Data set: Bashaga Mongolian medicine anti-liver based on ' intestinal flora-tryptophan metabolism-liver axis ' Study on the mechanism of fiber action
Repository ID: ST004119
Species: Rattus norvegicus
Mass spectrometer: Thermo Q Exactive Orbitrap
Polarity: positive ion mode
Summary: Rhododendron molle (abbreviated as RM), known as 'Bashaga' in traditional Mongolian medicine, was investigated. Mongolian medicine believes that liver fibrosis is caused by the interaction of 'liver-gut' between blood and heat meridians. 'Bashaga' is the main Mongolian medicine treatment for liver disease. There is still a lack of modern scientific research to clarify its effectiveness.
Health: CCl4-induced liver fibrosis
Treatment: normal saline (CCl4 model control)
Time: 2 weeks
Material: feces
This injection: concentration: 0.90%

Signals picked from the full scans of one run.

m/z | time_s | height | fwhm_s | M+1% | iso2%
361.078 | 92 | 7.6e5 | 13 | - | -
143.082 | 92 | 7.5e5 | 11 | - | -
144.618 | 92 | 7.1e5 | 11 | - | -
184.061 | 92 | 7.1e5 | 9 | - | -
187.108 | 92 | 7.0e5 | 21 | - | -
128.071 | 92 | 6.8e5 | 34 | - | -
201.087 | 92 | 6.6e5 | 13 | - | -
391.184 | 92 | 6.4e5 | 13 | - | -
173.092 | 92 | 6.3e5 | 13 | - | -
249.108 | 92 | 6.1e5 | 11 | - | -
280.139 | 92 | 6.1e5 | 11 | - | -
305.135 | 92 | 6.1e5 | 11 | - | -
337.107 | 92 | 6.0e5 | 11 | - | -
187.072 | 92 | 5.8e5 | 11 | - | -
236.150 | 92 | 5.4e5 | 13 | - | -
142.086 | 92 | 5.4e5 | 15 | - | -
322.022 | 92 | 5.3e5 | 19 | - | -
321.129 | 92 | 5.2e5 | 23 | - | -
232.118 | 92 | 5.2e5 | 13 | - | -
336.156 | 92 | 5.1e5 | 9 | - | -
216.098 | 92 | 5.1e5 | 13 | - | -
558.088 | 92 | 4.9e5 | 13 | - | -
197.056 | 92 | 4.9e5 | 9 | - | -
171.077 | 92 | 4.6e5 | 15 | - | -
200.189 | 92 | 4.5e5 | 11 | - | -
230.114 | 92 | 4.4e5 | 15 | - | -
152.124 | 92 | 4.3e5 | 9 | - | -
224.132 | 92 | 4.3e5 | 11 | - | -
202.108 | 92 | 4.2e5 | 15 | - | -
155.082 | 92 | 4.2e5 | 11 | - | -
170.081 | 92 | 4.2e5 | 21 | - | -
330.140 | 92 | 4.1e5 | 19 | - | -
351.176 | 92 | 4.1e5 | 9 | - | -
274.103 | 92 | 4.1e5 | 13 | - | -
247.129 | 92 | 4.1e5 | 17 | - | -
241.130 | 92 | 4.0e5 | 13 | - | -
273.156 | 92 | 4.0e5 | 9 | - | -
205.119 | 92 | 3.9e5 | 27 | - | -
188.103 | 92 | 3.9e5 | 9 | - | -
231.098 | 92 | 3.8e5 | 17 | - | -
